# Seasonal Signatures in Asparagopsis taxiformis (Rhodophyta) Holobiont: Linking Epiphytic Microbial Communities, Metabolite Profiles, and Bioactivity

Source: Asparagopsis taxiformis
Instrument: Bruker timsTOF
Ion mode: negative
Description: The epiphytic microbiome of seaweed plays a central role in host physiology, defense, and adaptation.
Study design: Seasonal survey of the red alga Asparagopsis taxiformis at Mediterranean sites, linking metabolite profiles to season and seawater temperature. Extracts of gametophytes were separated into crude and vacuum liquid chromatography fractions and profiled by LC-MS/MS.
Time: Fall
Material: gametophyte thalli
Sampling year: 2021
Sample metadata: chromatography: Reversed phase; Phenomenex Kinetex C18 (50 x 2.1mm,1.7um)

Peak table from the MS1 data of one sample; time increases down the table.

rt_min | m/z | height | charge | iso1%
5.86 | 239.093 | 2.8e3 | - | -
5.86 | 562.703 | 1.7e3 | - | -
5.86 | 828.857 | 1.3e3 | - | -
5.88 | 149.097 | 2.0e3 | - | -
5.90 | 517.145 | 1.7e3 | - | -
5.90 | 310.878 | 1.6e3 | - | -
5.90 | 270.943 | 1.2e3 | - | -
5.90 | 166.957 | 1.1e3 | - | -
5.92 | 539.047 | 2.8e3 | - | -
5.92 | 519.145 | 1.7e3 | - | -
5.94 | 276.937 | 1.6e3 | - | -
5.96 | 506.833 | 1.4e3 | - | -
5.98 | 181.124 | 2.6e3 | - | -
5.98 | 830.859 | 1.2e3 | - | -
5.99 | 312.823 | 1.2e3 | - | -
6.03 | 185.155 | 3.0e3 | - | -
6.03 | 440.921 | 2.4e3 | - | -
6.05 | 684.953 | 2.9e3 | - | -
6.05 | 686.952 | 2.9e3 | - | -
6.05 | 653.030 | 2.0e3 | - | -
6.10 | 400.979 | 3.2e3 | - | -
6.12 | 511.364 | 2.3e3 | - | -
6.14 | 211.171 | 2.8e3 | - | -
6.14 | 299.163 | 2.1e3 | - | -
6.18 | 248.012 | 2.6e3 | - | -
6.18 | 157.087 | 2.5e3 | - | -
6.18 | 271.155 | 2.2e3 | - | -
6.21 | 246.014 | 3.0e3 | - | -
6.21 | 390.919 | 2.0e3 | - | -
6.21 | 828.842 | 1.6e3 | - | -
6.21 | 826.844 | 1.6e3 | - | -
6.25 | 566.817 | 2.5e3 | - | -
6.25 | 394.914 | 2.4e3 | - | -
6.25 | 144.965 | 1.8e3 | - | -
6.26 | 277.145 | 3.3e3 | - | -
6.26 | 522.827 | 2.5e3 | - | -
6.26 | 518.831 | 2.4e3 | - | -
6.26 | 312.823 | 1.2e3 | - | -
6.28 | 372.118 | 2.6e3 | - | -
6.28 | 399.120 | 2.6e3 | - | -
